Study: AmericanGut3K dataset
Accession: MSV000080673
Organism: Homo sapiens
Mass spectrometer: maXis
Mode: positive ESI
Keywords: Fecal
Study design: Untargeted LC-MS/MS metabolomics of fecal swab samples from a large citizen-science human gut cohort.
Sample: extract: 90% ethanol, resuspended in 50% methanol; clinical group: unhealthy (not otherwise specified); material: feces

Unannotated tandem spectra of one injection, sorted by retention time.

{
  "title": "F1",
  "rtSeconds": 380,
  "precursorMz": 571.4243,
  "peaks": [[89.0593,3.3],[133.0855,4.1],[227.2003,100.0],[228.2032,14.7],[553.3939,15.7],[554.3970,4.9],[571.4240,10.2]]
}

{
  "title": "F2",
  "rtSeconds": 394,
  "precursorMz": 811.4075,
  "peaks": [[171.1174,5.1],[451.2844,7.9],[509.3317,6.0],[511.3000,9.9],[571.3253,11.1],[572.3249,5.1],[632.3625,6.1],[689.3813,7.0],[691.3746,10.5],[749.4121,5.3],[750.3992,6.8],[751.3912,22.8],[752.3917,10.6],[807.4931,5.8],[807.5391,9.9],[809.4324,43.0],[809.5251,16.6],[811.4145,100.0]]
}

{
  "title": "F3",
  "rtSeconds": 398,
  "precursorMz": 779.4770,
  "peaks": [[89.0591,8.1],[133.0872,8.4],[227.1988,17.3],[228.1979,5.9],[321.2390,23.0],[325.2884,3.4],[465.2911,3.9],[722.3848,4.2],[723.4020,4.4],[775.5009,6.9],[775.5524,4.2],[776.4156,6.2],[776.4795,6.8],[776.5298,8.8],[777.4076,3.6],[777.4553,8.0],[777.4988,15.3],[779.4762,100.0]]
}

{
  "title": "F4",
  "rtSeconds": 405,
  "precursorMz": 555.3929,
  "peaks": [[227.2010,100.0],[228.2042,17.4],[255.2334,17.1],[493.2784,2.9],[510.3827,2.5],[553.2889,5.8],[553.3307,5.9],[553.3708,4.2],[555.3923,15.6]]
}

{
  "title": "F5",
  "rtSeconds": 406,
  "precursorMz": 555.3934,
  "peaks": [[89.0592,3.6],[133.0844,2.6],[177.1086,2.6],[227.2009,100.0],[228.2026,19.6],[231.2099,2.1],[255.2306,13.9],[256.2386,2.6],[509.3698,2.3],[553.2977,3.8],[553.3309,3.5],[555.3907,10.9]]
}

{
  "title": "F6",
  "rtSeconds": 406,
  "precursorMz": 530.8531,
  "peaks": [[89.0576,7.6],[99.0826,4.3],[133.0878,8.4],[134.0866,4.5],[177.1111,6.9],[188.1046,6.8],[197.1203,4.4],[231.2118,4.7],[254.1405,4.7],[255.2315,93.8],[256.2360,7.4],[457.2797,9.0],[458.2789,9.1],[522.3494,14.9],[522.8375,4.3],[528.3102,4.5],[529.2994,100.0],[530.8574,5.5]]
}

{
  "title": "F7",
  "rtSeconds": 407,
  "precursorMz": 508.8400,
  "peaks": [[89.0584,9.4],[133.0841,12.1],[166.0892,2.7],[177.1096,6.9],[188.1064,2.8],[205.1079,2.4],[211.2058,4.6],[219.1195,2.2],[227.2008,99.9],[228.2038,10.3],[255.2315,100.0],[256.2346,12.7],[265.1723,3.3],[387.2465,2.5],[465.3438,5.0],[500.3213,2.9],[500.8235,3.1],[507.2946,9.7]]
}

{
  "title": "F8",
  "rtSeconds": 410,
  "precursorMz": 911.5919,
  "peaks": [[89.0588,0.9],[133.0835,1.6],[177.1124,0.6],[255.2325,13.6],[256.2361,7.1],[257.2375,0.7],[283.2603,0.6],[683.3918,0.7],[823.5333,0.6],[849.4179,0.5],[890.6169,0.6],[907.6382,7.0],[908.5184,0.7],[908.5756,0.5],[908.6389,3.2],[909.4480,1.3],[909.6562,0.9],[911.5923,100.0]]
}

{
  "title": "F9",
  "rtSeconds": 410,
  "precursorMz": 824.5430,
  "peaks": [[255.2311,2.7],[256.2343,2.0],[595.3283,2.8],[820.5900,2.2],[821.5943,1.5],[824.5438,100.0]]
}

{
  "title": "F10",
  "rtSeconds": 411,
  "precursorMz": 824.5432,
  "peaks": [[255.2322,3.8],[256.2353,2.7],[257.2402,1.2],[595.3286,2.2],[820.5876,1.9],[821.5931,1.5],[824.5436,100.0]]
}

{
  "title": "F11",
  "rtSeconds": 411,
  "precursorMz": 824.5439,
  "peaks": [[255.2326,2.8],[256.2366,2.4],[257.2373,1.7],[595.3314,2.0],[820.5864,2.3],[821.5875,1.7],[824.5442,100.0]]
}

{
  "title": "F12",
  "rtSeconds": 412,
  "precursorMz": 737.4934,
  "peaks": [[735.4876,100.0],[737.4952,10.8]]
}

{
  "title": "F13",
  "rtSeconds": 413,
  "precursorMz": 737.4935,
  "peaks": [[735.4870,100.0],[737.4941,10.3]]
}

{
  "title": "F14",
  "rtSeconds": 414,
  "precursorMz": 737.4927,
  "peaks": [[735.4875,100.0],[737.4927,10.7]]
}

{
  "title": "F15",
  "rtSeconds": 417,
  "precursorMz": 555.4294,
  "peaks": [[89.0595,2.2],[133.0850,3.2],[255.2319,100.0],[256.2353,19.0],[257.2363,2.1],[537.3998,15.9],[538.4048,5.3],[555.4276,7.9]]
}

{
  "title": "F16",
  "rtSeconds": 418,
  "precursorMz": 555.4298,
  "peaks": [[89.0596,2.1],[133.0855,3.4],[255.2318,100.0],[256.2352,17.6],[537.4001,15.5],[538.4049,5.8],[555.4288,7.5]]
}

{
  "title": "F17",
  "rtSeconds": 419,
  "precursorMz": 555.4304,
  "peaks": [[89.0594,2.6],[133.0853,3.3],[255.2319,100.0],[256.2355,16.8],[537.3997,16.9],[538.4042,4.1],[555.4294,6.8]]
}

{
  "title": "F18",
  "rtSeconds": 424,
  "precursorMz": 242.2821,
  "peaks": [[85.1001,4.4],[113.1094,0.6],[123.1203,1.3],[199.1287,1.2],[205.1941,0.9],[214.2289,1.0],[224.1275,0.9],[242.2834,100.0]]
}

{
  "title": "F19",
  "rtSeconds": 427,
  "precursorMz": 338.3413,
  "peaks": [[83.0852,39.7],[85.0974,35.6],[114.0875,27.4],[114.1285,35.6],[125.0930,43.8],[135.1136,28.8],[137.0953,49.3],[139.1414,43.8],[153.1577,32.9],[201.1650,35.6],[205.1904,31.5],[241.0500,61.6],[279.2665,30.1],[282.2823,35.6],[285.2509,41.1],[303.2994,31.5],[320.2767,35.6],[338.3463,100.0]]
}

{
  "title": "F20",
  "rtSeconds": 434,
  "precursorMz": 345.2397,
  "peaks": [[135.1131,3.6],[139.9311,3.0],[171.1348,10.9],[177.1624,4.0],[205.2024,6.2],[289.2838,4.7],[300.3119,4.3],[326.3506,5.5],[329.0556,3.8],[343.2093,3.2],[345.2375,100.0]]
}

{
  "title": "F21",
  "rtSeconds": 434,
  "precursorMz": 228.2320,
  "peaks": [[83.0847,16.5],[84.0821,15.3],[109.0980,5.0],[138.8675,9.4],[169.1889,13.2],[182.1089,5.3],[183.1705,7.9],[223.9649,12.9],[228.2330,100.0]]
}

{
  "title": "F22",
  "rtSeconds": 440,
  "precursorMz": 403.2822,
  "peaks": [[99.0705,4.4],[101.0602,5.0],[129.0565,3.9],[146.9945,5.2],[155.1466,5.5],[171.0804,4.1],[197.0023,4.4],[200.1726,4.6],[255.2345,9.1],[265.2654,7.1],[269.1344,6.4],[323.1855,6.8],[333.1431,4.3],[347.3007,4.1],[374.2339,6.6],[383.3228,4.4],[401.2725,6.8],[403.2820,100.0]]
}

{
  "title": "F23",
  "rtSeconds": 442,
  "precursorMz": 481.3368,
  "peaks": [[89.0595,14.5],[102.0663,2.3],[109.1027,2.5],[124.0834,3.3],[133.0849,39.6],[134.0870,4.1],[175.0994,3.8],[177.1100,10.7],[239.2306,2.8],[239.2528,2.1],[269.2502,3.9],[283.2627,100.0],[284.2675,17.5],[465.4684,2.4],[479.3343,12.9]]
}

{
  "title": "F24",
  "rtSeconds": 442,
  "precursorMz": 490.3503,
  "peaks": [[89.0587,18.2],[118.0605,3.2],[133.0850,14.6],[166.0938,4.1],[171.1369,26.6],[177.1097,7.2],[188.1012,6.8],[199.1666,4.2],[221.1393,3.6],[255.2369,5.2],[283.2111,2.7],[283.2636,100.0],[284.2643,18.7],[371.2314,2.7],[373.2034,3.6],[419.2990,2.9],[488.2958,12.0],[488.8010,4.8]]
}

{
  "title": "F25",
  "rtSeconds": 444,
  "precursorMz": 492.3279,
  "peaks": [[89.0585,15.1],[95.0864,3.9],[117.0861,3.0],[133.0870,9.6],[144.0803,4.2],[166.0917,4.6],[171.1387,13.2],[177.1166,4.4],[178.1175,3.0],[188.1006,3.5],[239.2351,10.7],[255.2311,6.4],[283.2636,100.0],[284.2637,28.7],[333.1888,4.2],[353.2108,3.2],[373.2154,3.4],[490.3707,3.5]]
}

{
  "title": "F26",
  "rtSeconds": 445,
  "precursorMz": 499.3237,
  "peaks": [[84.0870,0.9],[89.0608,2.5],[95.0846,1.3],[117.0895,1.2],[133.0865,1.8],[177.1074,1.4],[188.1018,1.4],[199.1689,1.5],[239.2352,1.0],[283.2632,24.5],[284.2656,3.5],[351.2452,0.9],[441.3234,1.1],[492.3268,2.7],[496.3289,1.3],[496.7955,2.0],[497.3446,4.2],[499.3242,100.0]]
}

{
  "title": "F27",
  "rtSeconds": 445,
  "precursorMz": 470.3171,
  "peaks": [[89.0558,15.5],[95.0867,15.1],[111.1199,7.2],[144.0767,14.1],[166.0875,11.8],[188.0695,7.3],[226.1666,5.1],[239.2137,7.0],[239.2402,7.5],[283.2631,100.0],[284.2650,15.2],[323.3135,4.8],[377.1856,8.0],[423.3579,6.3],[428.0822,5.1],[467.7885,7.2],[468.3099,6.9],[470.3170,47.5]]
}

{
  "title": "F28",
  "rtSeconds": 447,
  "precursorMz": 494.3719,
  "peaks": [[88.9692,12.5],[96.0879,9.0],[123.0452,9.0],[133.0827,8.4],[144.0723,8.1],[203.1743,8.7],[205.1094,9.6],[219.8311,11.9],[227.2053,8.7],[241.2480,9.3],[253.1825,10.4],[255.2340,100.0],[256.2308,14.6],[283.2595,52.5],[309.2838,9.3],[329.2387,9.0],[347.3377,11.3],[494.3714,32.3]]
}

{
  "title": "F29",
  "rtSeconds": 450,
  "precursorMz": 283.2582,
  "peaks": [[84.0877,100.0],[95.0863,69.2],[109.0984,51.3],[111.0691,61.5],[125.0832,53.8],[195.8746,61.5],[218.8691,82.1],[242.2485,48.7],[242.2796,48.7],[265.1550,64.1],[281.2472,76.9]]
}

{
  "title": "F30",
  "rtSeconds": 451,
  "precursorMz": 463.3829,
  "peaks": [[83.0839,5.4],[149.0945,7.6],[165.0896,76.0],[166.0931,6.9],[191.1087,6.1],[205.1227,13.3],[215.1508,4.1],[219.1366,6.0],[255.2324,5.1],[283.2341,4.2],[283.2623,34.6],[284.2696,4.5],[345.2782,10.5],[371.2958,6.4],[409.3409,6.7],[427.3573,100.0],[428.3604,23.4],[445.3767,8.9]]
}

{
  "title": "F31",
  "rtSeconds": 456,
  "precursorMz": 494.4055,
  "peaks": [[283.2628,100.0],[284.2667,19.9],[477.3799,12.1],[478.3775,2.4],[494.4074,2.7]]
}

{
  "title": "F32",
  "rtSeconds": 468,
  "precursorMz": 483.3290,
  "peaks": [[481.2878,3.5],[481.3487,100.0],[483.3343,18.7]]
}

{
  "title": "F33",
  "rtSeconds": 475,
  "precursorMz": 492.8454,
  "peaks": [[85.1003,2.2],[89.0583,16.9],[102.0674,2.6],[123.1149,2.3],[124.0822,2.3],[133.0837,15.1],[171.1389,9.1],[175.0907,2.1],[177.1138,11.2],[199.1672,4.7],[227.1986,2.6],[232.1275,2.3],[265.1610,2.9],[267.2664,2.2],[297.2799,11.1],[311.2941,100.0],[312.2970,12.8],[313.2990,2.5]]
}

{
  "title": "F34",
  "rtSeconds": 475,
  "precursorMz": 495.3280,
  "peaks": [[87.0440,2.1],[89.0589,21.4],[117.0875,2.3],[133.0854,25.3],[134.0856,2.1],[155.0996,3.0],[171.1378,3.2],[177.1117,18.9],[178.1142,2.3],[199.1241,2.1],[200.1726,2.7],[210.1182,2.0],[227.2012,4.0],[267.2716,3.6],[311.2939,100.0],[312.2973,29.6],[313.2974,3.6],[495.3224,82.8]]
}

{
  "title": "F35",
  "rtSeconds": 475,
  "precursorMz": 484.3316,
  "peaks": [[83.0866,5.7],[87.0438,4.2],[89.0588,11.9],[95.0864,3.8],[123.1177,3.2],[131.0688,3.6],[133.0868,5.0],[188.1059,4.2],[210.1118,6.6],[215.1269,3.6],[221.1437,5.1],[227.1940,3.3],[232.1297,3.9],[249.2610,5.4],[267.2633,6.9],[311.2940,100.0],[312.2971,27.2],[377.2224,4.0]]
}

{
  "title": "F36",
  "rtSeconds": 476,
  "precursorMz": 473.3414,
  "peaks": [[80.0547,4.1],[83.0840,2.8],[87.0423,7.4],[89.0597,26.9],[95.0840,2.8],[131.0707,3.6],[133.0846,19.0],[171.1361,6.9],[177.1124,13.2],[199.1696,15.3],[227.2012,6.6],[267.2768,4.2],[283.2626,3.9],[311.2943,100.0],[312.2979,21.4],[313.2997,3.1],[470.3466,4.9],[471.3278,12.7]]
}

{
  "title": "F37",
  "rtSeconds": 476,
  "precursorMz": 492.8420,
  "peaks": [[83.0854,2.4],[89.0594,13.1],[94.0772,2.0],[95.0862,3.1],[97.1013,2.2],[117.0905,2.0],[133.0835,14.8],[171.1396,4.5],[177.1125,9.8],[227.1944,2.3],[232.1192,2.5],[297.2770,11.8],[298.2868,2.5],[311.2947,100.0],[312.2950,19.9],[351.1955,2.3],[473.4021,2.2],[492.8449,2.4]]
}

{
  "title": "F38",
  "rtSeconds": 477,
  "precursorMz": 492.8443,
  "peaks": [[81.0718,3.1],[87.0476,2.9],[89.0591,21.8],[95.0840,2.3],[131.0680,2.7],[133.0851,18.3],[177.1129,9.2],[199.1267,2.3],[199.1756,2.4],[221.1358,3.8],[227.1998,6.5],[228.2036,2.6],[255.2373,2.9],[267.2744,3.8],[297.2774,10.9],[311.2941,100.0],[312.2957,19.9]]
}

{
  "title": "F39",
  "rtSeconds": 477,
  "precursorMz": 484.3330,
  "peaks": [[85.1024,3.1],[89.0588,5.8],[95.0847,2.5],[97.1009,3.1],[117.0889,2.4],[123.1167,3.9],[125.1340,2.5],[133.0834,4.9],[144.0731,2.2],[166.0911,5.8],[177.1138,4.0],[188.1055,5.2],[311.2946,100.0],[312.2971,25.2],[313.2981,2.6],[377.2159,2.1],[481.3480,3.6],[481.8295,2.3]]
}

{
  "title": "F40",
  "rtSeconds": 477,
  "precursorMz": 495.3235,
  "peaks": [[87.0419,3.7],[89.0588,21.1],[102.0683,2.6],[123.1203,2.2],[133.0854,28.1],[134.0873,2.8],[155.0982,4.5],[171.1372,3.7],[177.1103,15.6],[221.1353,5.6],[265.1726,3.5],[267.2699,2.8],[283.1792,2.4],[309.1930,3.4],[311.2954,98.7],[312.2986,26.9],[353.2162,2.2],[495.3215,100.0]]
}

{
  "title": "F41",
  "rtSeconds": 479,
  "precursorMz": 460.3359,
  "peaks": [[89.0601,16.6],[117.0911,3.9],[133.0868,12.3],[144.0786,5.7],[148.0844,4.6],[188.1012,5.0],[227.2070,4.3],[283.2612,100.0],[284.2641,18.2],[285.2719,10.0],[297.2717,4.3],[311.2938,54.2],[312.3009,16.0],[329.1902,4.6],[346.1649,4.3],[368.1844,4.0],[383.3216,6.0],[458.2860,5.9]]
}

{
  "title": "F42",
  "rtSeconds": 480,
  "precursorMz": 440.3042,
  "peaks": [[97.0941,28.8],[123.0825,43.8],[171.1351,35.0],[187.1097,32.5],[199.1432,30.0],[199.1626,26.2],[203.1297,42.5],[207.2235,32.5],[235.2438,27.5],[267.8724,32.5],[299.0339,37.5],[311.2167,38.7],[311.2882,100.0],[315.2228,30.0],[337.2506,41.3],[425.3307,28.8],[438.3520,33.7],[438.5210,40.0]]
}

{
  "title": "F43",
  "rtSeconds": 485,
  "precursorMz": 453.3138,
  "peaks": [[95.0848,8.9],[98.9850,6.5],[99.0795,4.3],[109.1024,7.2],[134.1096,8.7],[161.1295,5.8],[210.1304,5.8],[233.1707,3.8],[250.0769,4.7],[283.0643,7.6],[311.2927,32.4],[313.2962,5.6],[388.3285,8.3],[450.3045,4.5],[450.3701,9.4],[453.3174,100.0]]
}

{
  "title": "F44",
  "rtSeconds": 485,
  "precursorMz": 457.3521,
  "peaks": [[83.0849,4.5],[85.0272,4.8],[87.0474,4.5],[95.0847,5.9],[109.1025,6.6],[182.0654,5.1],[199.1317,11.3],[200.1334,4.7],[227.1085,5.6],[249.0951,6.3],[283.2624,5.1],[285.2425,4.8],[311.2962,100.0],[312.2923,7.4],[389.2413,4.5],[454.3272,14.8],[455.3694,5.3],[457.3546,91.0]]
}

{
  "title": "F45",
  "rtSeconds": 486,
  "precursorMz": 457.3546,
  "peaks": [[95.0851,2.5],[123.1128,4.5],[146.0920,4.1],[193.1069,4.3],[194.1632,4.3],[195.0483,5.0],[199.1333,2.9],[208.1279,2.5],[285.2399,4.3],[295.2435,3.1],[311.2952,100.0],[312.2958,6.3],[378.3304,2.8],[395.3044,2.5],[439.3188,2.7],[439.3622,3.6],[455.3432,4.2],[457.3549,55.3]]
}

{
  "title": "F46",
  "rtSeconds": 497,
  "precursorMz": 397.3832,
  "peaks": [[91.0545,4.0],[95.0829,7.1],[98.9879,3.5],[143.1234,3.7],[147.1166,15.8],[149.1369,4.1],[169.1015,4.5],[177.1586,3.5],[215.1790,3.8],[217.2054,5.6],[257.2264,7.8],[287.2707,4.8],[305.2336,3.8],[312.2979,3.8],[353.2039,3.8],[377.2905,4.2],[395.3158,100.0],[397.3854,68.5]]
}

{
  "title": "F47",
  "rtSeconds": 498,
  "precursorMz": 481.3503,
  "peaks": [[81.0690,3.5],[87.0419,5.1],[93.0634,4.8],[115.1105,3.2],[166.1015,3.3],[177.1273,3.8],[179.0692,3.2],[201.1075,3.6],[219.1340,4.5],[221.1375,4.2],[253.1063,4.2],[307.0966,3.3],[311.2906,11.3],[412.4887,7.5],[464.5219,3.5],[465.3770,6.6],[479.3324,8.7],[481.3504,100.0]]
}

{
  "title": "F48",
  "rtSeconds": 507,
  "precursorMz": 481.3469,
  "peaks": [[87.0428,3.5],[89.0601,3.3],[99.0441,3.1],[155.1862,6.5],[165.0952,3.7],[171.1183,3.5],[173.1374,2.8],[188.0805,3.1],[229.2364,3.3],[276.0120,3.0],[311.2912,3.8],[313.2731,2.7],[334.9826,4.5],[419.3569,3.4],[446.3743,3.5],[479.2240,3.0],[479.3892,4.5],[481.3520,100.0]]
}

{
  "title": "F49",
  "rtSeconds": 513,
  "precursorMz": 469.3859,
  "peaks": [[121.0647,1.7],[177.0670,1.2],[200.1702,1.5],[276.1248,1.3],[283.2358,1.2],[315.2811,1.5],[343.3247,1.4],[346.3589,1.5],[384.7390,1.6],[394.3252,1.2],[452.3673,1.4],[453.3248,1.2],[466.3035,1.6],[466.5329,20.3],[467.3351,50.2],[467.5464,7.5],[467.7934,2.1],[469.3879,100.0]]
}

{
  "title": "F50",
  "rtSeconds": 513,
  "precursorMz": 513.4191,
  "peaks": [[117.0894,4.5],[171.1368,2.6],[175.1285,3.0],[228.1987,2.2],[256.2619,3.4],[373.2384,2.0],[511.3613,100.0],[513.4135,76.6]]
}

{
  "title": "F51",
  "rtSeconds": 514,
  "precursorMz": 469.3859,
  "peaks": [[103.0753,2.8],[121.1049,4.1],[134.0874,3.6],[135.0860,3.3],[138.1356,2.8],[147.1167,2.9],[228.2104,3.0],[242.2809,2.8],[308.2785,2.8],[311.2996,3.1],[430.3576,2.9],[466.5326,39.1],[466.7935,2.9],[467.2112,3.5],[467.2576,3.1],[467.3313,56.8],[467.5377,29.9],[469.3859,100.0]]
}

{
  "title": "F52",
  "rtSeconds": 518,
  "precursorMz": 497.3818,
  "peaks": [[98.9825,3.7],[125.0952,1.3],[125.1283,1.3],[133.0907,1.6],[168.1825,1.4],[195.1331,1.2],[219.1959,1.4],[267.1790,1.3],[283.2609,2.0],[307.8850,1.4],[311.2933,1.5],[381.3429,1.4],[427.3110,1.6],[484.5233,1.7],[494.5682,14.7],[495.3627,4.6],[495.5661,9.4],[497.3808,100.0]]
}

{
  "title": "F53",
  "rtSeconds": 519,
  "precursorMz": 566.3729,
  "peaks": [[89.0607,10.6],[117.0520,11.4],[165.0903,15.3],[175.1279,7.9],[183.1738,13.4],[227.2002,76.7],[228.2000,11.4],[255.2258,6.8],[282.2791,18.3],[283.2572,18.2],[310.3223,6.8],[311.2935,23.4],[327.3317,9.4],[345.7436,6.6],[563.9146,8.4],[564.3943,8.7],[564.4575,7.8],[566.3723,100.0]]
}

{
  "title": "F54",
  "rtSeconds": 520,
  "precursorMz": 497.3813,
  "peaks": [[87.0432,2.4],[98.9849,8.9],[117.0898,1.3],[125.1304,1.3],[137.1006,1.6],[191.1855,1.5],[223.1204,1.8],[229.0490,1.4],[233.2338,1.6],[251.2062,1.6],[283.1815,1.6],[285.1913,1.3],[321.3084,1.7],[375.3547,1.6],[494.4698,1.3],[494.5688,19.7],[495.5749,9.2],[497.3812,100.0]]
}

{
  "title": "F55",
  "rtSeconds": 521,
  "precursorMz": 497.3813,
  "peaks": [[87.0470,3.3],[90.0656,1.7],[98.9849,6.2],[119.0838,2.1],[134.0899,2.1],[163.1457,1.8],[187.0539,2.0],[245.1465,1.9],[317.3119,2.1],[354.2329,1.7],[433.3545,2.3],[437.3545,1.8],[494.2926,2.1],[494.3563,2.4],[494.5685,24.9],[495.3836,2.1],[495.5677,10.4],[497.3788,100.0]]
}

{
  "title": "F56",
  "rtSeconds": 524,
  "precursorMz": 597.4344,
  "peaks": [[594.4911,0.6],[597.4344,100.0]]
}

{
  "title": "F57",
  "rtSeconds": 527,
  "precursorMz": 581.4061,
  "peaks": [[115.0773,5.9],[117.0882,7.9],[131.0691,7.8],[153.0391,6.3],[165.0914,100.0],[166.0929,14.2],[175.1296,5.3],[256.2340,8.1],[264.2677,7.5],[282.2595,7.0],[311.2886,7.8],[312.2969,5.7],[429.3587,5.8],[429.3995,5.3],[430.3667,4.6],[439.8547,5.8],[466.4861,4.7],[579.4263,7.9]]
}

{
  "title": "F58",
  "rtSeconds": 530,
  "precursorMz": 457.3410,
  "peaks": [[88.0705,9.2],[101.0550,8.6],[137.0200,6.2],[177.0760,6.8],[180.0798,8.6],[227.1975,8.9],[239.1578,10.3],[284.1536,5.5],[289.1497,9.2],[411.2786,8.9],[416.3155,5.8],[419.3422,5.8],[454.3630,7.2],[455.3482,11.0],[457.3444,100.0]]
}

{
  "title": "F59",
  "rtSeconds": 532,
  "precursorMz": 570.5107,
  "peaks": [[117.0881,25.4],[137.0958,16.1],[165.0925,11.9],[183.8313,11.1],[205.1232,10.1],[262.2518,16.4],[272.2574,12.2],[280.2553,16.7],[298.2760,12.7],[323.2963,9.3],[418.2935,9.3],[534.4835,11.1],[552.4949,46.0],[553.4982,27.2],[554.1199,12.7],[567.4163,9.5],[567.8656,10.6],[570.5131,100.0]]
}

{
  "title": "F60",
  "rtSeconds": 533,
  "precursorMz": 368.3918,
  "peaks": [[97.1008,7.9],[131.1593,9.4],[173.1160,9.4],[175.1358,10.7],[256.2588,10.7],[287.2771,7.9],[366.3789,7.6],[368.3886,100.0]]
}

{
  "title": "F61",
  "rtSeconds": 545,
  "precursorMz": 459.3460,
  "peaks": [[137.0053,5.9],[177.0602,5.2],[191.1089,4.2],[193.0504,5.9],[195.0243,3.9],[195.0639,48.4],[196.0670,12.9],[207.0656,8.8],[218.1224,6.2],[235.0983,17.9],[263.1289,3.9],[289.1596,3.9],[301.1655,4.0],[441.3460,10.2],[443.3664,5.5],[457.2781,10.8],[457.3393,100.0],[459.3507,38.1]]
}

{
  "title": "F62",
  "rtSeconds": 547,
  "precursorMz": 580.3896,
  "peaks": [[133.0807,9.7],[150.0350,12.0],[186.1230,22.2],[227.2012,32.2],[255.2351,31.6],[277.2148,25.1],[278.2183,10.0],[280.2634,11.1],[282.2828,19.1],[295.2246,33.3],[331.7336,9.7],[400.4097,9.7],[487.3146,15.4],[512.7025,12.0],[563.5490,11.1],[577.3890,14.5],[578.4089,14.2],[580.3873,100.0]]
}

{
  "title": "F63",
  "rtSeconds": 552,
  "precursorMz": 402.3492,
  "peaks": [[109.0675,8.2],[111.0416,4.0],[121.1006,5.3],[136.0506,24.9],[137.0611,30.0],[149.0925,4.2],[151.0735,5.9],[177.0894,21.7],[205.1198,3.6],[227.1949,8.6],[250.0800,5.7],[275.8086,4.8],[399.3543,4.2],[400.0538,4.8],[400.2745,8.7],[400.3528,6.7],[400.7159,4.8],[402.3509,100.0]]
}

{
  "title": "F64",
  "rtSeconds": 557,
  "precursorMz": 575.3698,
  "peaks": [[115.0783,2.9],[145.1002,2.3],[147.1191,2.3],[183.1449,2.7],[199.1696,6.1],[203.1321,2.9],[206.1089,2.5],[209.0553,5.4],[227.2005,100.0],[228.2066,10.7],[255.2292,8.6],[256.2365,3.4],[275.2044,2.6],[283.2329,3.2],[283.2698,3.8],[475.3522,9.3],[559.4532,6.6],[573.3632,6.9]]
}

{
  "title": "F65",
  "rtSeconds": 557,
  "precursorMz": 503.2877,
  "peaks": [[83.0835,5.5],[100.1271,8.8],[116.0708,6.8],[117.0954,5.5],[157.0556,7.8],[205.1999,7.3],[222.0221,7.8],[250.2475,5.5],[299.0636,6.0],[339.2858,7.5],[343.1891,9.0],[411.2752,5.5],[421.3674,7.3],[429.3687,6.3],[483.4350,5.5],[501.3144,7.3],[501.3465,13.5],[503.2841,100.0]]
}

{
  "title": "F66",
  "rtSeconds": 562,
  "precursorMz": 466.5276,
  "peaks": [[83.0747,63.2],[85.1006,55.3],[133.0847,68.4],[152.0826,86.9],[189.1659,68.4],[191.1543,65.8],[224.0598,100.0],[239.1435,73.7],[242.2549,44.8],[296.3105,57.9],[302.1350,60.5],[341.2764,44.8],[405.2841,44.8],[450.4699,44.8]]
}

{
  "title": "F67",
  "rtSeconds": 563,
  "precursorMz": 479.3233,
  "peaks": [[85.1035,9.2],[98.9643,5.7],[98.9848,100.0],[100.9872,6.5],[116.9949,20.9],[155.0081,8.4],[205.0823,6.0],[228.2255,8.9],[238.1917,5.7],[267.1682,23.0],[268.1598,5.7],[268.1902,9.8],[384.1869,7.9],[435.3605,11.9],[476.3201,8.7],[476.3777,7.6],[476.4931,8.4],[479.3216,34.7]]
}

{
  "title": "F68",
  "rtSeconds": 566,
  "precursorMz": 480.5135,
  "peaks": [[87.0434,3.6],[98.9837,16.1],[124.9371,3.3],[203.1248,4.6],[220.0840,3.4],[228.2386,5.5],[256.2614,6.1],[285.2930,3.6],[311.1396,4.6],[428.7445,4.3],[436.3503,3.9],[437.3939,2.7],[451.3737,2.4],[462.2722,3.3],[465.3879,3.9],[478.2226,3.1],[478.9266,4.1],[480.5160,100.0]]
}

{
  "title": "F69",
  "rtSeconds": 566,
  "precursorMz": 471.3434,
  "peaks": [[98.9811,25.0],[104.9903,100.0],[125.0580,29.4],[203.0174,33.9],[203.0996,22.3],[303.1069,23.2],[309.3191,25.9],[315.1773,23.2],[316.8033,21.4],[371.1183,21.4],[427.3899,16.1],[468.5450,75.9],[469.3156,19.6],[469.3513,17.0],[469.4201,21.4]]
}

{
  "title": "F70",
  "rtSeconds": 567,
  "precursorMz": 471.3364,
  "peaks": [[100.0741,7.0],[104.9932,20.5],[109.0965,5.5],[165.0936,5.5],[167.0731,9.0],[202.9825,4.8],[203.0913,5.3],[212.2386,7.3],[271.2051,6.2],[399.3183,5.3],[411.3772,13.4],[426.3712,5.9],[462.9629,5.3],[468.2521,5.5],[468.2793,6.6],[469.3477,6.4],[469.8358,6.6],[471.3359,100.0]]
}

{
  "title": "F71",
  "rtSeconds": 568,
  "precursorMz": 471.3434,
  "peaks": [[83.0856,37.2],[98.9821,38.5],[104.9937,85.9],[133.0878,100.0],[171.1356,33.3],[188.0617,24.4],[189.0888,73.1],[209.0842,42.3],[283.1714,21.8],[305.1438,26.9],[342.8118,32.1],[411.3547,24.4],[427.2711,46.2],[427.3653,28.2],[468.4864,25.6],[468.5330,50.0],[469.3387,26.9],[469.5530,25.6]]
}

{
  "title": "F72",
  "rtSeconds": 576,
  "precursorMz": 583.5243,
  "peaks": [[135.1143,19.9],[149.1330,11.8],[170.1942,9.9],[177.1603,11.5],[241.1198,9.9],[247.2481,19.9],[265.2523,77.9],[283.2622,100.0],[284.2635,14.9],[299.2583,54.3],[300.2592,20.8],[301.2133,43.8],[306.2747,12.4],[409.2802,10.6],[547.5274,15.8],[564.9720,14.6],[580.4482,15.2],[581.4733,10.2]]
}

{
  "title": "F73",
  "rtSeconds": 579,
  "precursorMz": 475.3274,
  "peaks": [[98.9840,100.0],[100.9859,6.1],[116.9894,12.5],[146.0564,5.7],[167.0703,9.4],[171.0664,9.2],[267.1720,21.6],[277.2128,6.8],[313.2785,12.0],[314.2900,6.5],[419.2220,6.6],[431.3637,9.6],[435.3592,18.6],[439.3234,6.1],[472.3306,9.8],[473.2986,12.0],[473.3435,6.3],[475.3231,26.9]]
}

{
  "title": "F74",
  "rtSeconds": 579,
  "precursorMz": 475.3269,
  "peaks": [[98.9833,100.0],[165.0891,5.0],[183.0715,4.6],[201.0970,5.8],[267.1681,8.6],[283.2397,4.3],[313.2726,22.3],[331.0706,5.4],[342.2808,4.5],[431.3333,6.3],[431.3682,5.6],[435.3586,19.7],[436.3651,10.0],[472.3227,8.4],[472.3643,5.4],[473.2658,7.3],[473.3044,27.7],[475.3296,28.1]]
}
